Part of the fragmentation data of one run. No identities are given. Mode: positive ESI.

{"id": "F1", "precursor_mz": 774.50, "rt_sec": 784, "ions": [[159.0902,100],[120.0795,65],[763.4052,60],[129.0996,59],[86.0949,53],[762.3835,50],[762.9001,49],[217.0799,40],[757.3680,38],[678.4307,37],[133.0857,36],[769.0078,35],[70.0644,35],[243.1423,35]]}

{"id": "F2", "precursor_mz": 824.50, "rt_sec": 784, "ions": [[120.0797,100],[159.0898,83],[129.1004,76],[805.5882,65],[804.4442,62],[807.8843,59],[763.4039,54],[86.0954,48],[783.4288,45],[816.4559,44],[808.8352,43],[70.0634,40],[806.7020,38],[814.4237,36]]}

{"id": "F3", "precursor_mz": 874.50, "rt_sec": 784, "ions": [[854.2695,100],[159.0927,86],[120.0817,81],[129.1029,65],[855.7288,64],[854.4445,57],[859.4172,54],[855.4711,54],[863.9926,53],[865.4785,53],[855.2962,50],[657.2320,50],[86.0976,49],[763.4038,49]]}

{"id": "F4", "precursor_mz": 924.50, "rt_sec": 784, "ions": [[908.0219,100],[909.3500,62],[910.7999,54],[913.3177,51],[366.1383,45],[909.4840,44],[911.9797,43],[911.4354,40],[120.0794,38],[910.5666,36],[920.4730,32],[909.9819,32],[909.5934,31],[909.1806,29]]}

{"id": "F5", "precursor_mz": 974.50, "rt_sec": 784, "ions": [[972.0478,100],[970.6570,78],[971.9088,68],[972.2223,42],[366.1399,41],[972.8021,38],[970.7463,36],[969.3016,36],[971.4455,32],[972.3514,31],[970.5355,26],[970.8339,25],[204.0846,25],[657.2401,24]]}

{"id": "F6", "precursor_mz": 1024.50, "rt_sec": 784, "ions": [[1005.3453,100],[1008.2672,97],[1008.1320,95],[1005.2249,83],[1006.7267,65],[366.1364,64],[1003.9297,59],[1005.0578,57],[1019.6558,53],[1007.0328,48],[657.2343,46],[1007.9065,46],[1006.8268,45],[1011.2542,44]]}

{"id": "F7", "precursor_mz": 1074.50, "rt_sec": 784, "ions": [[657.2313,100],[366.1353,87],[204.0869,59],[1052.8019,56],[1066.1511,53],[1051.4771,52],[1052.9061,51],[1051.3347,50],[1058.2980,49],[1062.9500,48],[1055.6569,45],[1051.9446,44],[1060.2632,43],[1060.9088,43]]}

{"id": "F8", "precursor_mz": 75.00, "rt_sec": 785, "ions": [[59.0487,100],[69.0438,19],[53.0022,17],[72.0812,13],[61.0372,12],[60.0512,7],[60.0850,6],[53.0361,5],[58.8732,5],[55.0533,4],[72.0432,3]]}

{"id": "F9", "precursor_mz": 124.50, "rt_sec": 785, "ions": [[118.0861,100],[59.0493,58],[58.0658,40],[121.0305,34],[59.0725,28],[65.0385,21],[72.0816,21],[121.0884,17],[93.0555,16],[114.0930,16],[67.0520,15],[73.0660,15],[109.0100,14],[107.0619,12]]}

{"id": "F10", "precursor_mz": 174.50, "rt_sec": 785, "ions": [[149.0213,100],[133.0683,57],[84.9591,55],[135.0409,52],[151.1096,42],[157.0922,37],[171.1100,36],[105.0324,33],[93.0669,33],[170.0916,32],[143.0827,31],[132.0765,30],[163.0699,30],[161.0661,30]]}

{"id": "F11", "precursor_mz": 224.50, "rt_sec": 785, "ions": [[163.0741,100],[149.0220,81],[205.1565,77],[181.0863,65],[105.0340,39],[165.0520,36],[159.0654,32],[175.1486,31],[145.1013,30],[95.0866,30],[207.1680,28],[81.0701,26],[220.1859,26],[59.0491,22]]}

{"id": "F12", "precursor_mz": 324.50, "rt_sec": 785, "ions": [[316.2501,100],[85.0276,38],[317.2544,25],[257.1739,12],[269.1731,6],[318.2575,5],[315.2107,4],[155.1427,3]]}

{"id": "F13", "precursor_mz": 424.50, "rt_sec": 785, "ions": [[341.2471,100],[417.2586,85],[112.8936,80],[414.3002,70],[359.2499,69],[415.2280,68],[353.2417,66],[412.3019,64],[295.1049,63],[414.1944,63],[420.2429,53],[409.1856,52],[149.0219,41],[327.2215,41]]}

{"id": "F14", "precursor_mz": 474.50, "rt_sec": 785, "ions": [[341.0140,100],[445.1188,84],[464.2745,82],[429.0904,66],[373.1703,46],[147.0661,38],[221.0815,34],[342.0168,32],[446.1189,30],[281.0507,29],[454.2982,28],[430.0895,28],[472.2073,23],[469.2271,22]]}

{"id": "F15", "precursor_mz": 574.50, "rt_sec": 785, "ions": [[568.2419,100],[299.1392,68],[285.1220,56],[569.2429,36],[561.2395,23],[287.1384,21],[375.2343,19],[570.2578,16],[282.1163,15],[551.2939,14],[300.1437,14],[567.3060,14],[550.2958,13],[286.1283,12]]}

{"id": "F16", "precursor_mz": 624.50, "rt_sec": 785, "ions": [[610.1803,100],[607.2385,69],[355.0681,69],[612.1861,45],[611.1890,44],[605.2611,44],[414.2989,35],[613.1879,34],[608.2399,32],[133.0850,32],[299.1370,32],[177.1103,28],[619.3430,27],[609.2443,25]]}

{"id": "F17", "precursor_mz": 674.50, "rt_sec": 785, "ions": [[133.0841,100],[177.1107,81],[657.2299,63],[651.2964,62],[89.0581,56],[665.2440,47],[221.1364,40],[668.3815,39],[667.3427,38],[666.3884,30],[429.1643,29],[629.2238,29],[529.2018,28],[647.2256,27]]}

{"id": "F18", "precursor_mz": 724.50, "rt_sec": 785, "ions": [[719.2349,100],[177.1110,84],[721.2157,81],[133.0859,75],[703.2130,65],[515.1180,44],[89.0589,39],[711.3978,35],[159.0920,32],[722.2061,32],[701.3777,31],[499.1112,30],[709.2477,27],[120.0801,26]]}

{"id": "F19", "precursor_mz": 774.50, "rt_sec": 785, "ions": [[159.0914,100],[120.0805,94],[763.4030,82],[764.4092,76],[129.1013,75],[758.4106,74],[758.5717,63],[86.0965,59],[758.2285,59],[762.8991,56],[770.4076,52],[133.0871,51],[762.0826,48],[769.2106,47]]}

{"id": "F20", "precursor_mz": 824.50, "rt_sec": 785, "ions": [[120.0808,100],[159.0916,93],[129.1024,75],[815.4390,52],[86.0970,49],[810.3740,48],[811.3956,47],[804.4733,44],[807.9473,43],[712.3535,41],[802.1843,40],[230.1143,40],[762.9006,39],[683.8630,37]]}

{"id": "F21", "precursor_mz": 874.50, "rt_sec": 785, "ions": [[120.0795,100],[159.0912,94],[855.4851,94],[855.6108,92],[854.3594,89],[854.2405,87],[129.1007,83],[854.9101,81],[856.9104,80],[862.8254,73],[86.0957,70],[859.2313,60],[366.1357,59],[856.2171,57]]}

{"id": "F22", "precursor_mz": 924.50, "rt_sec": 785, "ions": [[909.3718,100],[912.1183,93],[908.2268,86],[910.7320,80],[909.4641,74],[366.1355,69],[907.9873,65],[120.0792,64],[910.8337,63],[912.5165,61],[908.0645,60],[909.2176,56],[657.2395,55],[911.9575,54]]}

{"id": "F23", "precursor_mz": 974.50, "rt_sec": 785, "ions": [[971.9661,100],[972.1183,67],[366.1395,48],[970.6048,44],[970.4224,34],[204.0866,32],[657.2358,32],[972.2368,30],[971.5397,29],[972.4634,29],[970.7867,28],[972.7776,28],[970.6832,28],[971.6769,27]]}

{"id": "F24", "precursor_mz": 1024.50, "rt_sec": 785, "ions": [[1006.7845,100],[1008.1523,99],[1005.3007,57],[1010.5898,49],[1005.4151,46],[1011.1072,46],[1006.6371,43],[1012.4456,39],[657.2412,39],[1008.4343,38],[1011.5609,38],[366.1419,38],[1005.0924,36],[1004.3214,35]]}

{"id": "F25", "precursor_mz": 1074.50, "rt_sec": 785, "ions": [[366.1424,100],[657.2367,94],[1065.5902,78],[204.0863,67],[1065.0583,63],[1070.1093,61],[1051.6230,57],[1056.3923,51],[1066.8861,47],[1068.9449,46],[1051.3715,45],[1054.3281,45]]}

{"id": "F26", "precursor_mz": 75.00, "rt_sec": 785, "ions": [[59.0494,100],[69.0442,18],[61.0400,11],[53.0016,8],[58.0318,8],[61.0275,5],[56.0499,5],[60.0833,5],[55.0220,4],[70.0688,4],[60.0550,4],[53.0374,3],[50.0137,3]]}

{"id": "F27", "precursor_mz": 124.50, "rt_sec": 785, "ions": [[118.0862,100],[59.0490,63],[58.0652,52],[122.0972,37],[65.0402,31],[121.0325,25],[114.0910,23],[70.0647,22],[121.0643,19],[107.0648,19],[108.0808,17],[73.0652,15],[117.0624,14],[77.0407,14]]}

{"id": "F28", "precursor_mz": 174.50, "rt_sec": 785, "ions": [[149.0219,100],[171.1450,56],[135.0464,49],[162.1016,36],[159.0767,35],[91.0545,32],[170.0997,30],[84.9570,29],[133.0669,29],[105.0308,28],[93.0594,27],[145.0764,25],[131.0797,25],[128.0640,25]]}

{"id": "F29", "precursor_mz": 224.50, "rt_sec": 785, "ions": [[149.0224,100],[205.1561,94],[163.0735,75],[181.0845,59],[159.0643,39],[105.0312,38],[175.1462,36],[220.1824,35],[95.0836,35],[79.0527,28],[193.1576,27],[217.1130,25],[219.1703,24],[215.1092,24]]}

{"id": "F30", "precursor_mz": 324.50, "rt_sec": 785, "ions": [[316.2497,100],[85.0275,35],[317.2542,29],[257.1724,13],[318.2623,6],[112.8920,5],[269.1779,4],[155.1444,3],[258.1797,3]]}

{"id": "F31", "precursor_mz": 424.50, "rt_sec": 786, "ions": [[417.2593,100],[414.2949,86],[185.1167,77],[359.2529,72],[353.2469,72],[409.1874,67],[341.2429,64],[418.2645,56],[371.2560,55],[421.2146,54],[411.0993,46],[389.2788,45],[307.2346,43],[422.2340,41]]}

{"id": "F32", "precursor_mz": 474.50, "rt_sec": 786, "ions": [[464.2834,100],[341.0189,89],[429.0924,80],[445.1208,68],[455.2135,47],[446.1217,45],[465.2915,43],[373.1769,38],[295.1057,34],[454.2938,32],[221.0872,31],[466.3141,30],[459.1751,29],[431.1078,29]]}

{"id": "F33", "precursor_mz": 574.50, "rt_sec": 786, "ions": [[568.2432,100],[299.1381,66],[569.2452,56],[285.1212,42],[561.2444,35],[551.2857,31],[287.1363,25],[375.2335,22],[550.2937,19],[300.1421,13],[563.2916,13],[560.2324,12],[570.2460,12],[286.1219,11]]}

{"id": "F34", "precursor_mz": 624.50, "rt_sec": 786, "ions": [[610.1844,100],[355.0649,69],[607.2321,68],[611.1844,49],[612.1728,45],[401.2991,31],[414.2988,25],[356.0664,24],[221.0831,24],[601.2710,24],[177.1110,23],[299.1376,22],[133.0846,21],[608.2281,21]]}

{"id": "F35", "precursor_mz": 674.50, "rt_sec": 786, "ions": [[133.0842,100],[177.1105,73],[429.1634,44],[668.3840,44],[89.0581,43],[671.2361,43],[221.1367,39],[657.2486,36],[629.2330,30],[651.3210,30],[299.1363,28],[529.2125,28],[530.2016,27],[265.1630,25]]}

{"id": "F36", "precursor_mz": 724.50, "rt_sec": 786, "ions": [[719.2308,100],[721.2090,95],[703.1996,83],[133.0842,57],[720.2543,45],[177.1108,43],[722.2150,39],[159.0904,36],[515.1079,35],[120.0795,31],[713.3499,29],[720.4780,26],[701.3712,26],[628.3025,23]]}

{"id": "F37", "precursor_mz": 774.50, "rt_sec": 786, "ions": [[159.0907,100],[120.0813,95],[86.0965,71],[129.1015,71],[763.3996,61],[765.3869,49],[758.2509,49],[759.3571,49],[764.3578,48],[764.9038,46],[752.9157,45],[763.2001,43],[767.4116,42],[765.2679,42]]}

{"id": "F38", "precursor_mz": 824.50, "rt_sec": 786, "ions": [[120.0798,100],[129.1009,85],[159.0917,85],[763.3996,55],[86.0957,53],[808.4124,48],[808.8324,47],[815.4558,46],[805.5331,44],[812.5099,43],[813.1149,43],[811.7314,41],[70.0636,40],[816.4532,39]]}

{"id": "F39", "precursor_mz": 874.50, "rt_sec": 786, "ions": [[857.4891,100],[120.0804,91],[855.6568,84],[854.3397,76],[129.1021,76],[864.2253,71],[856.8240,69],[159.0905,69],[366.1402,69],[863.9868,65],[855.1732,63],[857.9831,58],[86.0972,58],[855.4684,53]]}

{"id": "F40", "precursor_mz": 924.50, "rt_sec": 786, "ions": [[909.3115,100],[908.1053,94],[909.4278,86],[908.1906,64],[913.5204,56],[910.4720,53],[366.1318,52],[120.0800,48],[910.6855,46],[916.0385,44],[908.8049,43],[911.9888,42],[910.0758,40],[86.0956,39]]}

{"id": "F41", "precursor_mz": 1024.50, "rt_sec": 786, "ions": [[1006.6995,100],[1005.2817,67],[1008.1308,35],[366.1400,33],[1008.2012,31],[1006.5215,28],[1013.8724,25],[1008.3784,25],[657.2370,24],[1011.7485,24],[1011.1887,22],[1010.9542,21],[1009.4525,21],[1007.0914,21]]}

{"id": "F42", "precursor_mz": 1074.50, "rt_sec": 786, "ions": [[366.1441,100],[657.2342,87],[204.0880,55],[1058.2208,54],[1063.4382,49],[1051.4646,49],[1063.7460,48],[1067.0773,47],[1062.5537,46],[1056.9347,46],[1064.2650,46],[1062.2196,46],[1055.6582,45],[1061.2269,44]]}

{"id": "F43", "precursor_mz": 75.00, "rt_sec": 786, "ions": [[59.0484,100],[53.0007,17],[69.0425,15],[61.0368,9],[51.0226,8],[60.0498,7],[60.0807,7],[58.0309,7],[53.0358,6],[61.0269,6],[58.0643,4],[50.0133,3]]}

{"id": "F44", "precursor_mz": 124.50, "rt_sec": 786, "ions": [[118.0852,100],[59.0474,71],[58.0635,70],[91.0524,32],[121.0256,26],[59.0711,25],[65.0380,23],[114.0915,21],[72.0800,20],[73.0659,18],[70.0636,15],[116.0650,15],[55.0525,15],[84.9575,13]]}

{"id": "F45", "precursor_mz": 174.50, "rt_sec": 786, "ions": [[149.0235,100],[135.1099,44],[105.0676,40],[135.0433,39],[162.1072,37],[157.0828,35],[156.0821,35],[170.0981,33],[115.0554,32],[133.0648,31],[105.0329,30],[163.0753,29],[151.0249,29],[163.0395,28]]}

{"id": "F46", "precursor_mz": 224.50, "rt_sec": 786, "ions": [[149.0211,100],[163.0751,59],[205.1562,56],[159.0673,45],[181.0862,40],[175.1483,38],[165.0571,28],[87.0428,24],[177.0509,23],[193.1580,23],[121.1005,23],[95.0837,22],[133.0995,21],[145.1002,21]]}

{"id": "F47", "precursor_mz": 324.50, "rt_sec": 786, "ions": [[316.2473,100],[85.0278,33],[317.2505,25],[257.1730,15],[318.2699,5],[269.1718,4],[60.0791,3],[316.1484,3],[155.1418,3]]}

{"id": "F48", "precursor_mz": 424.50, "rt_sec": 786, "ions": [[353.2530,100],[341.2512,98],[414.3064,97],[413.2976,97],[389.2693,94],[417.2658,90],[409.1856,82],[412.2897,76],[371.2602,64],[207.0362,58],[221.0824,56],[411.1517,52],[401.2260,51],[341.0225,51]]}

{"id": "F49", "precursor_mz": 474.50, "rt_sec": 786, "ions": [[464.2820,100],[341.0188,63],[445.1236,54],[429.0886,41],[446.1271,25],[221.0806,21],[295.1014,20],[373.1766,20],[369.1181,20],[453.2171,19],[147.0662,19],[454.3069,18],[342.0182,17],[447.1205,15]]}

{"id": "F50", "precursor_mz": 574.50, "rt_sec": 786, "ions": [[568.2405,100],[299.1372,80],[569.2458,77],[285.1218,54],[561.2425,41],[551.2916,39],[375.2325,29],[287.1363,29],[552.2888,22],[300.1426,21],[550.2861,20],[570.2645,17],[560.2452,16],[373.2762,13]]}

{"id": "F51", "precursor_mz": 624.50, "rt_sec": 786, "ions": [[610.1794,100],[355.0688,73],[611.1852,64],[607.2350,57],[612.1772,49],[414.3015,39],[133.0859,31],[608.2442,30],[619.3380,30],[613.1914,27],[345.1453,26],[602.2910,25],[89.0594,23],[432.3096,22]]}

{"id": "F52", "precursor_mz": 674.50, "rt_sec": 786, "ions": [[133.0866,100],[177.1136,97],[657.2442,83],[429.1692,75],[651.3167,74],[669.1965,58],[665.2470,58],[89.0613,58],[299.1428,54],[659.2571,51],[529.2043,49],[658.2747,46],[667.3448,45],[221.1409,43]]}

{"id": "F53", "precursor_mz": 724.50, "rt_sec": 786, "ions": [[719.2386,100],[721.2203,98],[722.2070,41],[701.2363,38],[133.0858,36],[515.1069,33],[177.1148,31],[720.2387,30],[703.2047,28],[705.2399,24],[719.3336,22],[709.3375,21],[704.2149,20],[311.0173,20]]}

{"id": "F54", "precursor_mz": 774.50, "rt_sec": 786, "ions": [[120.0808,100],[159.0926,88],[129.1011,78],[762.8979,77],[86.0965,75],[761.2219,64],[768.4044,61],[758.2259,55],[754.3695,55],[133.0857,50],[70.0655,49],[752.3179,49],[772.4460,46],[762.4279,46]]}

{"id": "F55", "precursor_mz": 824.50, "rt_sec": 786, "ions": [[159.0924,100],[120.0802,99],[763.4059,95],[129.1022,69],[86.0950,62],[811.4365,62],[805.4252,61],[762.9030,48],[788.3906,46],[807.3908,42],[803.2809,41],[783.4091,40],[804.4205,39],[772.9108,38]]}

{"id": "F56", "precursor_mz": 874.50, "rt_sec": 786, "ions": [[120.0807,100],[854.3178,95],[129.1017,85],[86.0979,83],[159.0904,79],[857.4625,77],[855.4584,73],[762.9041,65],[863.9957,63],[855.6645,62],[366.1397,60],[859.4590,53],[856.1973,53],[763.3921,52]]}

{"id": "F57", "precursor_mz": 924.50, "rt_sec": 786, "ions": [[909.3405,100],[910.7106,69],[913.4815,53],[912.0002,50],[366.1403,50],[657.2340,43],[910.1590,42],[908.2297,40],[906.8539,40],[120.0810,37],[909.6039,37],[204.0894,37],[908.1077,37],[910.8004,35]]}

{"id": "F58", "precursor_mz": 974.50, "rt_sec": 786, "ions": [[970.5259,100],[366.1393,65],[972.0344,54],[972.1763,52],[657.2400,51],[970.7300,49],[971.9257,45],[204.0883,45],[970.6412,44],[971.4907,42],[972.9640,37],[971.3495,36],[971.5908,36],[971.7565,35]]}

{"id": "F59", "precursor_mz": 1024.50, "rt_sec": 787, "ions": [[1006.6862,100],[1009.6555,87],[1008.1508,80],[1006.0075,76],[1005.1957,74],[1006.8174,73],[1010.9817,67],[1010.4266,66],[657.2385,64],[366.1400,63],[1008.4701,61],[1008.3123,57],[1011.1865,56],[1007.2689,54]]}

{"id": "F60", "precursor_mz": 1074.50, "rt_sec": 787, "ions": [[366.1367,100],[657.2335,95],[1058.9828,47],[1051.6304,45],[1051.5270,43],[1053.5101,41],[204.0859,41],[1063.5563,39],[1056.9518,39],[1064.0786,38],[1053.0421,38],[274.0880,37],[1058.6604,36],[1057.3649,35]]}

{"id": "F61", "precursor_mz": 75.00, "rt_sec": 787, "ions": [[59.0483,100],[53.0001,23],[69.0429,13],[60.0480,8],[61.0271,8],[60.0776,7],[71.0486,6],[61.0384,5],[72.0806,5],[70.0648,5],[58.0646,4],[54.0062,3]]}

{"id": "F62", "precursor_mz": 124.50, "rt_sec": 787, "ions": [[118.0866,100],[58.0640,50],[59.0492,27],[121.0316,24],[65.0381,19],[59.0715,17],[77.0379,15],[72.0814,14],[120.0830,13],[73.0656,13],[55.0525,10],[93.0619,9],[91.0532,9],[61.0330,9]]}

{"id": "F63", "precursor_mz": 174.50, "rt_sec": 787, "ions": [[149.0255,100],[105.0330,68],[135.0448,45],[123.0827,44],[163.0419,40],[73.0635,35],[107.0862,35],[133.0675,33],[162.1208,30],[112.8961,30],[84.9599,29],[155.0817,29],[121.0901,28],[163.0771,28]]}

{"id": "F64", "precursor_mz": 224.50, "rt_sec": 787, "ions": [[149.0237,100],[205.1566,77],[181.0841,73],[163.0750,72],[105.0332,45],[175.1499,44],[95.0852,41],[159.0676,38],[165.0546,34],[220.1804,32],[217.1098,29],[133.0996,28],[211.1668,28],[81.0684,28]]}

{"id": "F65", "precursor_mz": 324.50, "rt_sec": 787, "ions": [[316.2463,100],[85.0268,33],[317.2516,26],[257.1735,15],[320.2923,6],[318.2517,5],[269.1737,4],[155.1413,4],[315.2119,3],[144.0993,3],[288.1892,3]]}

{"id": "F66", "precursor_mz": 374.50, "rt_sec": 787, "ions": [[149.0222,100],[355.0682,47],[371.1062,46],[307.2211,33],[361.1771,32],[215.1208,32],[362.1830,32],[359.2106,30],[363.2584,30],[366.1664,29],[365.1653,28],[357.0890,26],[355.2621,25],[129.0516,23]]}

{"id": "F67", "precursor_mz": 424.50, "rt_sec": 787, "ions": [[353.2454,100],[414.2912,79],[359.2547,75],[389.2735,74],[371.2675,71],[341.2479,67],[149.0245,65],[321.1942,63],[407.1834,60],[185.1164,59],[417.2561,59],[395.2955,57],[421.2130,54],[407.2672,53]]}

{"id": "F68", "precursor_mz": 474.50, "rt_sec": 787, "ions": [[464.2788,100],[341.0146,63],[445.1197,50],[429.0833,47],[431.0871,38],[446.1169,38],[465.2811,35],[221.0841,30],[147.0646,29],[369.1173,29],[373.1773,29],[447.1177,25],[295.1051,24],[430.0853,23]]}

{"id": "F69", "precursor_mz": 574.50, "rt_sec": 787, "ions": [[568.2451,100],[299.1381,60],[569.2498,53],[285.1228,44],[561.2469,41],[551.2873,40],[375.2324,38],[550.2958,27],[287.1383,22],[552.2883,20],[282.1170,14],[557.3054,13],[556.2985,12],[286.1257,12]]}

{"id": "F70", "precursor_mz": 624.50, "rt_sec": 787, "ions": [[610.1854,100],[355.0698,73],[611.1866,65],[612.1777,64],[607.2458,52],[345.1424,48],[619.3425,34],[613.2031,33],[608.2432,33],[356.0751,27],[609.4348,26],[281.0518,26],[357.0648,26],[605.2740,25]]}

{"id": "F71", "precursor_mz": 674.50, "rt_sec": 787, "ions": [[133.0872,100],[177.1139,98],[429.1696,91],[669.1920,80],[665.2521,68],[629.2301,63],[529.2153,60],[299.1434,58],[657.2476,57],[651.2999,55],[89.0610,47],[649.2462,40],[315.0993,40],[221.1404,40]]}

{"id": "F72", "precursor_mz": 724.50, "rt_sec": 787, "ions": [[719.2333,100],[721.2189,82],[722.2252,37],[515.1100,36],[720.2350,31],[703.2025,31],[707.3718,17],[133.0840,16],[311.0162,15],[177.1107,15],[718.3936,14],[705.2125,14],[517.1198,14],[669.2009,14]]}

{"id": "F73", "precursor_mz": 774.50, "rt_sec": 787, "ions": [[120.0816,100],[159.0937,86],[758.2191,84],[129.1021,78],[760.2225,67],[762.9005,63],[758.5637,62],[763.3752,51],[755.3954,50],[86.0967,49],[769.3920,48],[757.3973,47],[684.3702,43],[70.0656,42]]}

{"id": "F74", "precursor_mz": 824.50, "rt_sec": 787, "ions": [[120.0819,100],[159.0938,98],[129.1022,84],[86.0960,80],[805.7206,73],[818.2947,72],[783.4081,67],[773.4399,62],[809.5473,59],[70.0649,55],[807.7748,53],[763.3987,52],[808.4207,51],[819.4043,50]]}

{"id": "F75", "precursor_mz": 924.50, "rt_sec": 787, "ions": [[909.3231,100],[908.0895,58],[910.7595,47],[657.2386,42],[911.0677,41],[366.1391,41],[120.0823,39],[909.5771,38],[910.1541,36],[912.1006,34],[910.4834,34],[913.1516,34],[908.3557,33],[912.2095,31]]}

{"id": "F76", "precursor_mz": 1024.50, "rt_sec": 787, "ions": [[1006.6882,100],[1008.1345,86],[366.1418,49],[1009.7698,48],[1005.2114,47],[1011.1415,45],[657.2328,43],[1009.6199,39],[1008.2911,39],[1007.3976,37],[1007.9306,33],[1005.3201,32],[1006.9011,27],[1008.4285,26]]}

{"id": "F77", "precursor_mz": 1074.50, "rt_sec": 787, "ions": [[366.1390,100],[657.2272,100],[204.0845,64],[1051.6609,48],[1051.5162,45],[1059.1078,41],[1067.0187,41],[1048.3461,39],[1072.3763,38],[1063.3834,38],[1055.8673,38],[1053.0449,37],[1052.2356,36],[1066.5312,35]]}

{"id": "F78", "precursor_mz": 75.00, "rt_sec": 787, "ions": [[59.0490,100],[69.0452,16],[53.0010,14],[61.0266,13],[60.0431,7],[60.0806,6]]}

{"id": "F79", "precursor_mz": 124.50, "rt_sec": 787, "ions": [[118.0853,100],[58.0640,41],[59.0493,33],[65.0380,20],[72.0815,14],[91.0551,12],[77.0381,11],[93.0653,11],[73.0650,11],[121.0263,10],[109.0105,9],[59.0711,8],[55.0535,7],[107.0728,7]]}

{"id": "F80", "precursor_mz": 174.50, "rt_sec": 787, "ions": [[149.0261,100],[170.0986,82],[135.0462,82],[93.0650,51],[162.1141,50],[128.0593,45],[163.0397,43],[81.0691,43],[158.1498,43],[117.0662,41],[135.1062,38],[133.0679,38],[84.9578,35],[151.1066,34]]}

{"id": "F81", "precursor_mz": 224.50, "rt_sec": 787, "ions": [[205.1557,100],[149.0214,88],[181.0863,71],[163.0733,58],[159.0650,32],[193.1589,32],[220.1788,30],[211.1708,29],[175.1478,26],[67.0537,25],[95.0844,22],[217.1119,22],[195.1158,22],[133.1005,22]]}

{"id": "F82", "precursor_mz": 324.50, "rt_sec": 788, "ions": [[316.2472,100],[85.0291,33],[317.2509,28],[257.1728,14],[318.2504,6],[320.2961,6],[269.1767,5],[315.1551,4],[315.2066,4],[112.8948,4],[144.1004,4]]}

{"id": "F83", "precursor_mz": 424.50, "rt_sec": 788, "ions": [[417.2552,100],[353.2498,95],[409.1935,61],[389.2610,55],[415.3117,52],[415.1662,52],[413.2709,50],[359.2616,49],[418.2579,46],[360.2606,44],[414.2903,42],[416.3056,42],[411.2440,42],[403.2235,42]]}

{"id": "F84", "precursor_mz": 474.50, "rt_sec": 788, "ions": [[341.0158,100],[464.2795,85],[445.1192,74],[429.0860,58],[221.0821,36],[369.1266,34],[373.1761,29],[207.0316,28],[147.0657,28],[453.2145,28],[446.1191,28],[342.0180,27],[466.2913,25],[370.1241,23]]}

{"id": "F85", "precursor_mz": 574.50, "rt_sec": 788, "ions": [[568.2449,100],[299.1408,53],[551.2874,50],[285.1239,50],[569.2512,44],[550.2984,40],[561.2507,38],[375.2325,31],[555.2620,25],[567.2970,24],[560.2312,20],[552.2948,18],[564.3293,17],[562.2523,15]]}

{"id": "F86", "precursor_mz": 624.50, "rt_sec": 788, "ions": [[610.1835,100],[355.0721,67],[611.1901,63],[612.1823,50],[345.1476,48],[607.2419,45],[605.2816,36],[608.2538,25],[613.1851,23],[401.3048,21],[356.0713,21],[415.3013,21],[617.4628,20],[133.0866,20]]}

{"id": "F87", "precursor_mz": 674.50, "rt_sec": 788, "ions": [[429.1626,100],[629.2254,74],[133.0858,74],[665.2531,73],[657.2416,64],[299.1377,63],[529.2075,61],[177.1117,61],[651.3039,51],[666.3955,44],[221.1379,42],[89.0597,40],[669.2020,34],[648.2464,33]]}

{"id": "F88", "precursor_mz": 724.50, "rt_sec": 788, "ions": [[719.2313,100],[721.2200,88],[720.2286,40],[722.2180,38],[515.1064,31],[703.2194,25],[705.2151,19],[701.2226,19],[701.3612,17],[133.0854,16],[177.1115,15],[704.1960,15],[703.3181,14],[311.0146,13]]}

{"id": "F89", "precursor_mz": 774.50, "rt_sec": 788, "ions": [[159.0926,100],[120.0802,95],[758.2099,88],[129.1025,75],[763.4151,74],[759.2180,74],[769.3785,59],[760.2116,57],[762.9094,56],[752.2657,48],[755.4239,47],[86.0963,47],[770.4106,45],[70.0648,43]]}

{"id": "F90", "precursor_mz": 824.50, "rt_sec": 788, "ions": [[159.0907,100],[129.1009,84],[120.0807,80],[86.0951,67],[784.4713,67],[808.9533,60],[811.4474,58],[806.7692,54],[820.4480,54],[815.1273,51],[803.3355,47],[70.0639,46],[804.3780,46],[804.4486,45]]}

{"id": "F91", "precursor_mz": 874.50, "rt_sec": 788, "ions": [[120.0824,100],[855.6481,85],[159.0931,83],[855.4676,77],[129.1033,71],[854.9407,62],[854.4560,62],[86.0970,62],[869.7399,59],[864.4911,57],[859.4548,56],[853.4594,55],[864.6971,55],[859.7742,51]]}

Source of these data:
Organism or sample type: Homo sapiens
Mass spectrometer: TripleTOF 5600+
Clinical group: NASH without carcinoma
Method: SWATH positive mode
Material: serum
Project: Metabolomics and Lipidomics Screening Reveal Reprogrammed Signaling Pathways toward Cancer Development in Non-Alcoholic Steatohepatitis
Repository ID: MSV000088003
